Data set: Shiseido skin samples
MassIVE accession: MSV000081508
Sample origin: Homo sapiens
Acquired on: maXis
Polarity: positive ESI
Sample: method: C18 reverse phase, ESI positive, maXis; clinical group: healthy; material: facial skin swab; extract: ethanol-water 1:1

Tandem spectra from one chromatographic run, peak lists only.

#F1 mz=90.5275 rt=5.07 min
88.022, 1.00

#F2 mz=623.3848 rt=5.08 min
623.378, 1.00;
620.892, 0.08;
620.368, 0.07;
147.103, 0.06;
621.377, 0.05;
621.420, 0.04;
161.116, 0.03;
131.072, 0.03;
103.076, 0.02;
175.136, 0.02

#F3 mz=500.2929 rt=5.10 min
420.332, 1.00;
226.217, 0.96;
421.336, 0.26;
227.220, 0.20;
422.342, 0.06;
133.086, 0.04

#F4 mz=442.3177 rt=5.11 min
442.316, 1.00;
324.804, 0.07;
172.104, 0.07;
406.891, 0.07;
306.865, 0.06;
307.254, 0.06;
406.355, 0.06;
191.130, 0.06;
430.844, 0.06;
392.358, 0.06

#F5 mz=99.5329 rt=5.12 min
88.023, 1.00;
97.030, 0.79;
95.997, 0.18;
91.028, 0.16;
79.016, 0.15;
80.997, 0.12;
88.078, 0.05

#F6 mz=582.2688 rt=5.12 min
582.261, 1.00;
277.096, 0.30;
233.069, 0.15;
251.081, 0.12;
579.855, 0.09;
502.303, 0.06;
579.354, 0.05;
189.044, 0.05;
295.104, 0.04;
357.053, 0.04

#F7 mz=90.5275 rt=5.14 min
88.023, 1.00;
79.020, 0.62

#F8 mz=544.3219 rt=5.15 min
226.217, 1.00;
464.361, 0.73;
465.363, 0.26;
542.329, 0.25;
507.495, 0.21;
314.852, 0.17;
329.886, 0.15;
544.319, 0.13;
538.898, 0.13;
320.987, 0.11

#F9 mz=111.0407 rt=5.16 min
88.022, 1.00;
100.029, 0.31;
79.019, 0.31;
109.035, 0.29;
90.020, 0.25;
101.077, 0.13;
96.022, 0.08

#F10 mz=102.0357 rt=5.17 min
84.961, 1.00;
88.024, 0.31;
90.527, 0.25;
97.030, 0.25

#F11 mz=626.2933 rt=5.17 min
626.290, 1.00;
321.121, 0.26;
277.097, 0.13;
233.072, 0.13;
401.080, 0.11;
143.107, 0.08;
189.041, 0.07;
251.084, 0.05;
623.372, 0.05;
343.042, 0.05

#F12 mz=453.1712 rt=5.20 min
453.170, 1.00;
437.194, 0.05;
204.103, 0.05;
300.838, 0.04;
450.333, 0.04;
225.081, 0.03;
280.152, 0.03;
175.944, 0.03;
350.864, 0.03;
119.085, 0.03

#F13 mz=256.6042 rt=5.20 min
245.097, 1.00;
135.080, 0.49;
169.052, 0.40;
254.097, 0.40;
239.148, 0.19;
246.092, 0.17;
178.057, 0.16;
156.076, 0.16;
254.950, 0.15;
236.079, 0.15

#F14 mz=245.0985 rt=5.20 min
245.098, 1.00;
236.087, 0.36;
178.060, 0.25;
169.049, 0.21;
135.082, 0.18;
156.045, 0.16;
146.995, 0.15;
219.095, 0.15;
226.953, 0.13;
156.916, 0.13

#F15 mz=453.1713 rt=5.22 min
453.170, 1.00;
427.281, 0.96;
409.265, 0.41;
247.089, 0.32;
277.113, 0.29;
268.262, 0.28;
437.221, 0.27;
405.327, 0.26;
184.123, 0.24;
224.113, 0.24

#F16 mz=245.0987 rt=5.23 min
214.146, 1.00;
223.155, 0.86;
245.099, 0.79;
205.144, 0.54;
232.157, 0.49;
204.101, 0.15;
196.130, 0.12;
194.908, 0.12;
155.120, 0.11;
202.952, 0.10

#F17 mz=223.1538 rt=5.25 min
205.143, 1.00;
214.150, 0.60;
223.154, 0.54;
206.143, 0.36;
206.977, 0.28;
218.096, 0.23;
95.088, 0.22;
145.954, 0.21;
178.039, 0.21;
215.066, 0.17

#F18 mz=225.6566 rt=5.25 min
223.151, 1.00;
214.146, 0.85;
205.137, 0.20;
218.943, 0.11;
162.042, 0.11;
224.156, 0.10;
219.007, 0.10;
193.125, 0.10;
202.130, 0.10;
202.939, 0.09

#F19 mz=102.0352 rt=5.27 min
97.029, 1.00;
88.028, 0.50;
97.045, 0.48;
82.021, 0.47;
84.962, 0.35;
97.124, 0.11

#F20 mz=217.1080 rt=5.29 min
217.106, 1.00;
192.984, 0.10;
157.094, 0.10;
197.988, 0.09;
189.069, 0.07;
188.048, 0.06

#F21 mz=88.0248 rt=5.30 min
88.024, 1.00;
79.020, 0.32

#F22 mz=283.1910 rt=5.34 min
283.188, 1.00;
250.906, 0.18;
202.934, 0.17;
223.123, 0.16;
239.157, 0.15;
196.912, 0.15;
272.905, 0.13;
260.919, 0.13;
279.913, 0.12;
225.177, 0.10

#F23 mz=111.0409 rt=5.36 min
88.023, 1.00

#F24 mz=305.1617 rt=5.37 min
305.158, 1.00;
249.905, 0.12;
99.072, 0.09;
107.974, 0.09;
240.900, 0.09;
131.085, 0.08;
123.082, 0.08;
263.885, 0.08;
303.151, 0.08;
221.070, 0.07

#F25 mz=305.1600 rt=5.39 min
305.157, 1.00;
303.166, 0.12;
291.121, 0.09;
276.916, 0.09;
286.934, 0.09;
211.071, 0.08;
192.029, 0.08;
213.987, 0.08;
303.292, 0.08;
265.139, 0.07

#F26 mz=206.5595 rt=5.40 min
105.035, 1.00;
197.011, 0.42;
106.037, 0.30;
160.993, 0.29;
164.082, 0.11;
179.006, 0.11;
195.079, 0.11;
161.990, 0.10;
145.951, 0.09;
194.108, 0.08

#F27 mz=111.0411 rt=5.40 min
90.526, 1.00;
97.030, 0.72;
91.531, 0.48;
108.536, 0.44;
81.522, 0.35;
98.510, 0.33;
100.219, 0.20;
100.411, 0.15;
89.506, 0.14;
89.912, 0.10

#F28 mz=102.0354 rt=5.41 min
84.959, 1.00;
99.531, 0.90;
90.526, 0.89;
100.035, 0.61;
79.019, 0.40

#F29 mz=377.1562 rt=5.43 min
341.130, 1.00;
359.141, 0.88;
377.156, 0.64;
342.147, 0.17;
190.959, 0.11;
343.125, 0.10;
360.142, 0.09;
249.116, 0.09;
323.121, 0.08;
305.116, 0.08

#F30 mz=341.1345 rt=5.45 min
341.130, 1.00;
190.957, 0.42;
208.969, 0.39;
305.110, 0.38;
154.932, 0.25;
172.946, 0.17;
136.920, 0.15;
323.130, 0.14;
306.109, 0.13;
246.906, 0.11

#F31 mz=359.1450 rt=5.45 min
341.130, 1.00;
359.140, 0.89;
305.115, 0.21;
190.955, 0.20;
323.119, 0.14;
136.920, 0.10;
342.136, 0.10;
172.939, 0.09;
226.897, 0.05;
271.928, 0.05

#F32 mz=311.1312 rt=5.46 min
311.130, 1.00;
227.070, 0.67;
290.893, 0.66;
142.940, 0.55;
276.910, 0.42;
265.891, 0.41;
225.097, 0.38;
221.899, 0.36;
300.928, 0.35;
247.080, 0.34

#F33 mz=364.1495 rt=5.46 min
341.130, 1.00;
359.141, 0.87;
323.121, 0.33;
190.956, 0.30;
341.247, 0.29;
172.940, 0.29;
154.931, 0.23;
320.909, 0.20;
331.823, 0.19;
362.273, 0.17

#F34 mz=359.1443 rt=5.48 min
341.130, 1.00;
190.951, 0.24;
342.135, 0.19;
172.941, 0.19;
262.917, 0.15;
260.944, 0.13;
194.910, 0.13;
343.159, 0.12;
305.113, 0.10;
330.382, 0.09

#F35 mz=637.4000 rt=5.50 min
637.394, 1.00;
635.426, 0.11;
634.914, 0.10;
635.894, 0.07;
635.371, 0.06;
524.792, 0.06;
103.076, 0.06;
321.178, 0.05;
373.861, 0.05;
177.122, 0.05

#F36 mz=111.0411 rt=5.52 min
97.029, 1.00;
88.023, 0.99;
100.032, 0.69;
79.018, 0.68;
87.004, 0.20;
102.034, 0.19;
97.008, 0.15;
91.025, 0.14;
99.013, 0.13;
91.065, 0.05

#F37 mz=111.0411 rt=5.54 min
88.024, 1.00;
79.017, 0.86;
100.033, 0.36;
96.002, 0.21;
91.023, 0.18;
87.003, 0.16;
97.028, 0.16;
78.956, 0.12;
96.126, 0.11;
91.044, 0.04

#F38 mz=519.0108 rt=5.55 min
507.504, 1.00;
117.092, 0.38;
147.105, 0.34;
103.077, 0.33;
211.105, 0.29;
498.497, 0.29;
508.855, 0.25;
93.068, 0.23;
411.847, 0.23;
314.861, 0.22

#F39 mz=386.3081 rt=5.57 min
369.276, 1.00;
159.076, 0.65;
314.855, 0.38;
370.280, 0.38;
147.116, 0.35;
368.873, 0.31;
325.879, 0.31;
266.200, 0.27;
318.181, 0.25;
243.868, 0.24

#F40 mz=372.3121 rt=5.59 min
372.311, 1.00;
268.267, 0.24;
370.158, 0.09;
260.873, 0.08;
340.876, 0.07;
290.899, 0.07;
336.232, 0.07;
320.062, 0.06;
85.027, 0.06;
331.928, 0.06

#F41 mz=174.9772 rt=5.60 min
174.975, 1.00;
156.964, 0.19;
125.977, 0.19;
139.937, 0.18;
140.958, 0.11;
138.945, 0.11

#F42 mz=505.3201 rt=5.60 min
505.318, 1.00;
503.312, 0.25;
103.076, 0.20;
502.314, 0.20;
396.851, 0.17;
468.199, 0.15;
135.104, 0.13;
389.343, 0.12;
215.894, 0.12;
422.819, 0.12

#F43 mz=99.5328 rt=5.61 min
88.025, 1.00;
97.030, 0.62;
79.021, 0.25;
80.992, 0.18

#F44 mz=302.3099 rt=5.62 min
284.293, 1.00;
205.929, 0.29;
233.926, 0.22;
285.300, 0.19;
170.120, 0.18;
104.106, 0.17;
226.970, 0.16;
272.142, 0.16;
241.070, 0.15;
240.032, 0.14

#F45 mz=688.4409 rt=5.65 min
688.434, 1.00;
685.946, 0.21;
452.206, 0.11;
117.092, 0.09;
147.102, 0.08;
686.420, 0.08;
487.079, 0.08;
304.190, 0.07;
501.944, 0.07;
679.657, 0.07

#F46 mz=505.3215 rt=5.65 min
505.318, 1.00;
487.351, 0.57;
503.321, 0.52;
332.858, 0.24;
103.075, 0.20;
389.858, 0.20;
241.156, 0.19;
209.795, 0.19;
251.061, 0.18;
143.086, 0.18

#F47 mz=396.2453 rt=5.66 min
186.044, 1.00;
396.244, 0.37;
254.247, 0.26;
316.285, 0.16;
317.287, 0.13;
308.921, 0.06;
255.070, 0.05;
311.915, 0.05;
381.027, 0.05;
259.088, 0.04

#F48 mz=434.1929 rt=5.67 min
310.203, 1.00;
280.194, 0.73;
328.217, 0.52;
372.247, 0.42;
322.145, 0.41;
316.220, 0.37;
303.669, 0.35;
346.228, 0.34;
405.246, 0.34;
263.877, 0.32

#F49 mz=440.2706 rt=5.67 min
254.248, 1.00;
360.310, 0.95;
361.313, 0.27;
255.253, 0.27;
150.114, 0.05

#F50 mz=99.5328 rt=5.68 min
97.030, 1.00;
88.026, 0.61;
79.019, 0.52;
96.008, 0.07

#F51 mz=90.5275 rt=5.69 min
79.018, 1.00;
80.334, 0.18;
80.312, 0.11

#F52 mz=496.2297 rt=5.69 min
478.216, 1.00;
479.217, 0.34;
328.214, 0.21;
416.269, 0.18;
316.214, 0.15;
372.242, 0.13;
298.203, 0.12;
480.215, 0.12;
414.232, 0.11;
310.209, 0.09

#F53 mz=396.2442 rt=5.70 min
186.045, 1.00;
396.245, 0.83;
316.291, 0.38;
254.244, 0.38;
187.044, 0.29;
317.291, 0.29;
345.149, 0.26;
301.897, 0.24;
302.888, 0.22;
95.085, 0.22

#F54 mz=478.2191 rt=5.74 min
478.218, 1.00;
310.203, 0.38;
376.861, 0.14;
416.270, 0.12;
231.054, 0.11;
328.212, 0.10;
234.937, 0.09;
233.072, 0.09;
323.372, 0.09;
423.364, 0.09

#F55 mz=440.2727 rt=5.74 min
360.316, 1.00;
254.255, 0.59;
440.267, 0.54;
327.314, 0.50;
157.082, 0.43;
331.822, 0.42;
300.899, 0.40;
427.847, 0.37;
315.851, 0.36;
312.220, 0.34

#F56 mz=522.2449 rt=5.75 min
522.241, 1.00;
207.054, 0.19;
189.043, 0.07;
225.066, 0.07;
507.498, 0.07;
442.285, 0.04;
254.249, 0.03;
287.013, 0.03;
328.216, 0.03;
462.300, 0.03

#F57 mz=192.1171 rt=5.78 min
178.041, 1.00;
80.928, 0.43;
174.973, 0.41;
169.086, 0.33;
182.035, 0.31;
181.108, 0.30;
156.959, 0.26

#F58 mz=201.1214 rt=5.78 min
181.110, 1.00;
196.048, 0.95;
178.039, 0.63;
105.075, 0.50;
201.122, 0.49;
109.101, 0.42;
171.061, 0.40;
174.969, 0.33;
185.959, 0.32;
182.067, 0.17

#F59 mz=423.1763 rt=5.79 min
423.173, 1.00;
405.162, 0.96;
369.141, 0.28;
387.147, 0.16;
355.162, 0.16;
406.164, 0.16;
321.289, 0.13;
351.129, 0.11;
320.292, 0.10;
189.103, 0.09

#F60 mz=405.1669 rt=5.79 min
405.163, 1.00;
351.138, 0.27;
277.003, 0.23;
367.141, 0.18;
287.185, 0.16;
385.155, 0.16;
387.161, 0.16;
258.994, 0.15;
376.868, 0.11;
254.036, 0.11

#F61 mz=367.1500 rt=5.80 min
367.146, 1.00;
287.190, 0.78;
305.200, 0.49;
261.175, 0.37;
225.153, 0.20;
269.176, 0.20;
243.165, 0.17;
279.188, 0.13;
323.209, 0.13;
241.145, 0.12

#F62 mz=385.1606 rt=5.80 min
385.156, 1.00;
367.145, 0.92;
287.193, 0.51;
368.154, 0.17;
305.200, 0.16;
261.175, 0.15;
243.162, 0.09;
288.192, 0.07;
349.133, 0.07;
277.167, 0.07

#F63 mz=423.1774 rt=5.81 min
405.163, 1.00;
421.341, 0.85;
369.137, 0.30;
318.276, 0.21;
406.163, 0.20;
240.990, 0.16;
320.291, 0.16;
351.136, 0.16;
296.287, 0.14;
126.052, 0.14

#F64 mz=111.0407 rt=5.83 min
100.029, 1.00;
88.025, 0.61;
97.030, 0.61

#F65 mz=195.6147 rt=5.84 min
176.987, 1.00;
147.089, 0.25;
184.102, 0.20;
140.966, 0.16;
172.095, 0.16;
135.044, 0.13;
158.968, 0.10

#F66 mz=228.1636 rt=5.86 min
228.161, 1.00;
219.154, 0.65;
198.101, 0.48;
150.996, 0.28;
177.100, 0.27;
167.926, 0.26;
213.005, 0.26;
209.945, 0.19;
204.950, 0.18;
188.116, 0.17

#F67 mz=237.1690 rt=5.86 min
228.158, 1.00;
219.153, 0.95;
232.062, 0.54;
176.978, 0.43;
185.029, 0.35;
112.990, 0.33;
200.943, 0.26;
97.098, 0.11;
175.968, 0.11

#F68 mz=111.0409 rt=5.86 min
97.028, 1.00;
88.022, 0.50;
99.015, 0.24;
100.034, 0.24;
101.877, 0.05

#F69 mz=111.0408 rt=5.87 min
97.027, 1.00;
100.029, 0.94;
88.025, 0.92;
109.029, 0.74;
74.977, 0.59

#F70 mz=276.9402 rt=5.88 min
212.918, 1.00;
266.949, 0.94;
135.115, 0.77;
195.140, 0.70;
267.912, 0.56;
160.132, 0.50;
135.088, 0.50;
241.191, 0.49;
83.100, 0.49;
259.135, 0.49

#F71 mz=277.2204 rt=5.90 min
123.116, 1.00;
248.939, 0.99;
230.927, 0.66;
163.145, 0.53;
251.910, 0.50;
133.100, 0.49;
177.128, 0.49;
109.103, 0.38;
152.991, 0.38;
260.909, 0.38

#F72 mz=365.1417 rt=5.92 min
365.138, 1.00;
331.210, 0.15;
302.145, 0.14;
263.084, 0.13;
290.960, 0.11;
269.118, 0.11;
345.185, 0.10;
345.380, 0.09;
247.090, 0.09;
308.917, 0.09

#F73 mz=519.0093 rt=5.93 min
507.503, 1.00;
517.338, 0.80;
184.073, 0.28;
184.100, 0.26;
495.991, 0.26;
395.480, 0.24;
414.100, 0.24;
376.873, 0.22;
506.971, 0.22;
107.089, 0.22

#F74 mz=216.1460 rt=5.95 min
174.956, 1.00;
216.149, 0.91;
194.948, 0.88;
95.088, 0.80;
214.103, 0.20;
213.815, 0.16

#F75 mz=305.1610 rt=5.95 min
262.917, 1.00;
107.090, 0.95;
261.173, 0.95;
247.085, 0.92;
227.131, 0.84;
278.095, 0.65;
259.085, 0.61;
278.941, 0.57;
255.878, 0.52;
290.033, 0.48

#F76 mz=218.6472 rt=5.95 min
217.105, 1.00;
162.054, 0.34;
200.943, 0.21;
174.932, 0.20;
201.943, 0.18;
187.123, 0.17;
207.143, 0.15;
171.115, 0.15;
161.044, 0.12;
105.002, 0.12

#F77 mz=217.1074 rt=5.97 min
217.108, 1.00;
193.102, 0.13;
202.944, 0.13;
184.967, 0.12;
209.067, 0.11;
167.039, 0.11;
179.163, 0.09;
169.100, 0.08;
198.960, 0.07;
206.917, 0.04

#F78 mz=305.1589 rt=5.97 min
305.158, 1.00;
270.075, 0.07;
267.951, 0.07;
267.152, 0.06;
151.008, 0.06;
276.931, 0.06;
241.136, 0.05;
284.920, 0.05;
284.089, 0.05;
105.972, 0.05

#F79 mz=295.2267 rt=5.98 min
268.902, 1.00;
153.091, 0.90;
255.124, 0.78;
163.109, 0.77;
213.927, 0.75;
261.047, 0.70;
235.049, 0.67;
276.931, 0.59;
169.113, 0.55;
259.214, 0.52

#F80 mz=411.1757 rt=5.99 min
411.171, 1.00;
331.217, 0.41;
393.161, 0.28;
287.190, 0.20;
261.174, 0.09;
225.152, 0.08;
332.222, 0.08;
305.202, 0.07;
313.203, 0.07;
349.225, 0.07

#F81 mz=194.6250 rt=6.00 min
176.981, 1.00;
89.059, 0.27;
177.075, 0.24;
172.997, 0.17;
177.103, 0.17;
161.954, 0.16;
138.957, 0.13;
134.994, 0.11;
158.971, 0.10;
188.983, 0.08

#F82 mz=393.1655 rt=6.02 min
331.215, 1.00;
287.186, 0.61;
377.197, 0.53;
261.178, 0.37;
324.035, 0.27;
391.237, 0.27;
305.200, 0.27;
313.204, 0.24;
391.350, 0.23;
227.074, 0.22

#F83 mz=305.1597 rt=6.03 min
258.891, 1.00;
228.119, 0.98;
260.135, 0.76;
294.036, 0.74;
193.115, 0.71;
261.028, 0.69;
297.901, 0.65;
113.060, 0.59;
199.064, 0.55;
265.093, 0.54

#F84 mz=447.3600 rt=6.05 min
444.357, 1.00;
121.100, 0.83;
244.908, 0.71;
389.347, 0.69;
445.776, 0.65;
367.859, 0.64;
245.904, 0.60;
195.113, 0.57;
394.178, 0.55;
445.237, 0.55

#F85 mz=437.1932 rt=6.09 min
375.241, 1.00;
261.174, 0.51;
419.177, 0.42;
331.218, 0.39;
357.235, 0.28;
243.166, 0.25;
225.151, 0.20;
259.155, 0.19;
305.200, 0.18;
365.147, 0.17

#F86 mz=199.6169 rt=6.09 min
159.970, 1.00;
149.013, 0.98;
191.181, 0.93;
175.975, 0.63;
190.103, 0.60;
184.962, 0.59;
196.125, 0.57;
108.089, 0.56;
185.052, 0.55;
149.985, 0.51

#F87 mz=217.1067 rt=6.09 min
217.106, 1.00;
157.963, 0.09;
177.113, 0.08;
197.012, 0.07;
105.034, 0.06;
202.055, 0.06;
199.986, 0.06

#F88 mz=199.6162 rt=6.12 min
175.967, 1.00;
196.123, 1.00;
169.058, 0.95;
182.978, 0.74;
157.030, 0.67;
190.107, 0.32

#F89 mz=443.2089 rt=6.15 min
443.203, 1.00;
363.314, 0.28;
437.197, 0.16;
419.178, 0.12;
195.126, 0.09;
420.174, 0.07;
441.180, 0.07;
401.169, 0.06;
438.195, 0.06;
364.317, 0.05

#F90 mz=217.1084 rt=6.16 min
203.956, 1.00;
91.054, 0.84;
143.071, 0.71;
211.991, 0.62;
95.086, 0.61;
98.976, 0.48;
197.026, 0.44;
197.981, 0.43

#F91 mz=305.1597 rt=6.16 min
305.156, 1.00;
212.921, 0.12;
157.090, 0.11;
199.019, 0.07;
97.101, 0.06;
189.165, 0.05;
281.144, 0.05;
297.744, 0.02

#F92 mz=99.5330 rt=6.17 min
88.024, 1.00;
79.019, 0.57;
90.860, 0.21;
97.027, 0.19;
83.016, 0.18;
88.045, 0.14;
85.091, 0.07

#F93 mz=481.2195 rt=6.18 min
481.214, 1.00;
419.268, 0.13;
261.172, 0.07;
401.260, 0.07;
375.242, 0.06;
331.216, 0.06;
243.160, 0.06;
287.186, 0.05;
349.225, 0.03;
225.153, 0.03

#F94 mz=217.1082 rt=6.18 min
217.105, 1.00;
177.107, 0.08;
203.059, 0.07;
180.952, 0.05;
185.042, 0.03

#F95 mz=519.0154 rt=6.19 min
481.214, 1.00;
507.493, 0.77;
515.216, 0.76;
419.275, 0.63;
506.615, 0.56;
155.120, 0.52;
221.063, 0.51;
374.216, 0.51;
178.142, 0.50;
500.808, 0.50

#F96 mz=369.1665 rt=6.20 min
190.956, 1.00;
351.150, 0.39;
347.167, 0.28;
350.293, 0.24;
196.872, 0.24;
209.122, 0.23;
136.920, 0.23;
324.140, 0.23;
342.914, 0.21;
294.984, 0.20

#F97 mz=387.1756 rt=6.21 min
369.161, 1.00;
387.173, 0.60;
154.930, 0.21;
370.160, 0.19;
172.942, 0.18;
352.156, 0.18;
351.153, 0.16;
366.213, 0.13;
190.953, 0.11;
369.882, 0.11

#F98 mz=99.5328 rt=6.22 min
88.024, 1.00;
97.030, 0.84;
79.017, 0.30;
97.010, 0.24;
91.027, 0.21;
88.010, 0.18;
89.023, 0.08

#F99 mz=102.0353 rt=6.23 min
84.959, 1.00;
90.527, 0.62;
99.528, 0.15;
90.334, 0.05

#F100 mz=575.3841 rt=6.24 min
575.376, 1.00;
360.779, 0.04;
321.155, 0.03;
487.310, 0.03;
266.261, 0.03;
377.198, 0.03;
161.129, 0.03;
374.788, 0.02;
109.104, 0.02;
353.825, 0.02

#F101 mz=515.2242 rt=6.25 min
515.218, 1.00;
293.129, 0.97;
497.211, 0.97;
275.118, 0.59;
498.215, 0.40;
403.094, 0.37;
385.081, 0.34;
272.961, 0.21;
323.084, 0.19;
499.208, 0.19

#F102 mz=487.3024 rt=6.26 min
407.338, 1.00;
408.344, 0.30;
239.147, 0.17;
133.090, 0.13;
89.059, 0.09;
79.058, 0.08;
485.508, 0.08;
251.210, 0.08;
221.143, 0.07;
387.137, 0.07

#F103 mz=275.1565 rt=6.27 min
275.154, 1.00;
257.141, 0.26;
239.132, 0.10;
258.143, 0.07;
207.067, 0.05;
212.922, 0.05;
257.219, 0.05;
259.178, 0.04;
269.910, 0.04;
172.971, 0.04

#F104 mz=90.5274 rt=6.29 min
88.023, 1.00;
88.524, 0.25;
82.539, 0.25

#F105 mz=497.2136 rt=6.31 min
497.208, 1.00;
293.124, 0.37;
495.303, 0.27;
457.694, 0.24;
434.800, 0.22;
89.059, 0.20;
465.964, 0.20;
180.999, 0.20;
253.212, 0.19;
389.851, 0.19

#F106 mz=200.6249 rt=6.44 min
167.023, 1.00;
149.011, 0.93;
194.911, 0.44;
130.993, 0.43;
133.037, 0.41;
123.115, 0.40;
152.955, 0.30

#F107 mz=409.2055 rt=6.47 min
409.203, 1.00;
312.726, 0.46;
338.881, 0.42;
365.177, 0.41;
194.120, 0.39;
294.057, 0.38;
224.094, 0.37;
389.884, 0.35;
309.170, 0.34;
218.863, 0.34

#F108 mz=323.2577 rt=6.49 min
323.255, 1.00;
321.242, 0.09;
301.166, 0.09;
241.914, 0.08;
247.868, 0.08;
306.913, 0.08;
207.052, 0.08;
123.117, 0.07;
266.994, 0.07;
302.166, 0.06

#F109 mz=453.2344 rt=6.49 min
453.233, 1.00;
434.528, 0.51;
433.194, 0.41;
418.181, 0.37;
266.852, 0.33;
360.861, 0.32;
385.958, 0.31;
402.271, 0.30;
451.215, 0.30;
222.980, 0.29

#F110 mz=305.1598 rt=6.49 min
305.158, 1.00;
285.698, 0.14;
301.168, 0.13;
286.251, 0.13;
303.176, 0.11;
302.184, 0.10;
285.250, 0.10;
288.898, 0.09;
110.102, 0.09;
238.946, 0.09

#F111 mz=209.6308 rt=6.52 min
167.023, 1.00;
189.112, 0.75;
180.106, 0.56;
111.117, 0.37;
198.123, 0.33;
136.115, 0.32;
93.097, 0.30;
200.122, 0.09;
132.047, 0.08

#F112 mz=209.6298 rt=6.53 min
198.121, 1.00;
149.012, 0.82;
180.110, 0.69;
189.050, 0.56;
167.023, 0.54;
93.078, 0.46;
191.171, 0.44;
98.974, 0.42;
131.005, 0.35;
207.056, 0.34

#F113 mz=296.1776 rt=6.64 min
296.176, 1.00;
251.091, 0.21;
192.099, 0.15;
159.049, 0.14;
239.945, 0.14;
181.065, 0.12;
189.043, 0.12;
289.173, 0.12;
233.059, 0.11;
171.033, 0.11

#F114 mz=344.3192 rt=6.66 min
344.321, 1.00;
106.087, 0.58;
342.270, 0.20;
88.078, 0.17;
283.269, 0.11;
281.180, 0.09;
107.087, 0.09;
185.086, 0.09;
224.136, 0.08;
272.886, 0.08

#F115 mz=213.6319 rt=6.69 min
131.003, 1.00;
167.023, 0.83;
193.122, 0.60;
169.159, 0.48;
211.124, 0.45;
149.013, 0.29;
112.989, 0.28;
174.057, 0.21;
203.119, 0.20;
134.941, 0.19

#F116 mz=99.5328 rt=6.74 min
88.024, 1.00;
97.029, 0.75;
87.004, 0.23;
79.022, 0.20;
91.031, 0.14;
83.087, 0.11

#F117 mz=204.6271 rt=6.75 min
167.022, 1.00;
149.012, 0.54;
105.023, 0.33;
193.117, 0.31;
121.101, 0.28;
123.120, 0.22;
202.123, 0.22;
138.991, 0.21;
95.086, 0.20;
111.083, 0.19

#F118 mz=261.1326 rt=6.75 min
261.131, 1.00;
239.279, 0.05;
246.120, 0.05;
179.091, 0.04;
239.093, 0.04;
211.963, 0.03;
111.113, 0.03;
135.077, 0.03;
212.913, 0.01
